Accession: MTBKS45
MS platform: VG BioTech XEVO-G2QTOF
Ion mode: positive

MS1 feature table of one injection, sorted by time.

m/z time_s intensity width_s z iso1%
256.918 569 3.7e2 2 - -
186.956 569 6.4e2 2 - -
156.991 569 3.9e2 3 - -
171.151 569 4.7e2 3 - -
284.910 569 6.0e2 2 - -
131.535 569 3.6e2 1 - -
286.906 569 3.4e2 1 - -
143.958 569 4.5e2 1 - -
113.965 570 3.5e2 1 - -
89.507 570 8.0e2 3 - -
156.990 570 3.5e2 2 - -
397.383 570 4.1e2 1 - -
102.129 570 5.1e2 6 - -
99.514 570 4.4e2 1 - -
174.957 571 3.4e2 3 - -
131.535 571 4.0e2 2 - -
243.883 571 3.4e2 1 - -
182.964 572 3.6e2 2 - -
115.966 572 3.7e2 2 - -
89.510 572 3.4e2 1 - -
165.984 572 3.8e2 1 - -
284.915 573 4.3e2 1 - -
243.888 573 4.2e2 1 - -
182.959 573 3.5e2 3 - -
156.992 573 3.8e2 1 - -
154.992 573 3.4e2 1 - -
182.963 573 3.7e2 1 - -
90.500 574 4.6e2 1 - -
130.968 574 4.0e2 1 - -
284.912 574 6.5e2 1 - -
182.986 574 6.2e2 2 - -
99.513 574 5.3e2 1 - -
256.917 574 3.5e2 1 - -
140.998 574 6.7e2 1 - -
241.886 574 3.7e2 2 - -
182.963 575 4.4e2 2 - -
91.507 575 5.2e2 1 - -
520.290 575 5.6e2 1 - -
284.911 575 6.4e2 1 - -
287.626 575 3.4e2 1 - -
182.958 576 3.6e2 1 - -
287.635 576 5.5e2 1 - -
288.639 576 5.1e2 1 - -
289.138 576 4.3e2 1 - -
109.523 576 3.4e2 1 - -
240.102 577 5.9e2 3 - -
165.984 577 3.9e2 3 - -
149.990 577 3.5e2 1 - -
412.209 577 5.6e2 3 - -
287.627 577 4.6e2 1 - -
102.129 577 5.9e2 4 - -
289.628 577 4.7e2 1 - -
116.071 577 5.9e2 5 - -
90.503 577 6.7e2 1 - -
287.635 577 6.1e2 1 - -
110.522 578 4.1e2 0 - -
143.958 578 3.9e2 1 - -
91.501 578 5.7e2 2 - -
99.514 578 4.6e2 2 - -
256.918 578 4.1e2 1 - -
195.996 578 3.4e2 1 - -
156.992 579 3.8e2 4 - -
89.509 579 4.3e2 1 - -
182.986 579 4.6e2 2 - -
171.152 579 3.6e2 1 - -
89.506 579 6.4e2 1 - -
223.990 580 5.4e2 4 - -
171.149 580 3.6e2 1 - -
182.966 580 3.9e2 1 - -
160.983 581 3.4e2 0 - -
223.987 581 4.7e2 2 - -
160.987 581 4.8e2 1 - -
91.507 581 5.4e2 1 - -
99.513 581 4.6e2 1 - -
182.962 582 4.2e2 2 - -
521.339 582 5.2e2 1 - -
267.174 582 4.7e2 3 - -
284.913 582 7.0e2 1 - -
186.958 582 6.5e2 1 - -
109.523 583 3.6e2 1 - -
186.954 583 5.1e2 1 - -
243.882 583 3.3e2 1 - -
102.130 583 5.7e2 1 - -
156.991 583 4.5e2 2 - -
90.496 583 3.6e2 2 - -
131.534 584 5.2e2 4 - -
99.514 584 4.5e2 2 - -
126.972 584 4.0e2 1 - -
171.148 584 3.4e2 1 - -
165.984 584 3.6e2 1 - -
102.129 584 5.4e2 2 - -
91.501 584 7.7e2 1 - -
243.887 585 3.5e2 0 - -
256.916 585 3.3e2 1 - -
171.150 586 3.5e2 1 - -
520.336 586 3.3e2 2 - -
241.884 586 3.6e2 3 - -
115.963 586 3.4e2 1 - -
284.912 587 6.5e2 14 - -
235.171 587 3.7e2 2 - -
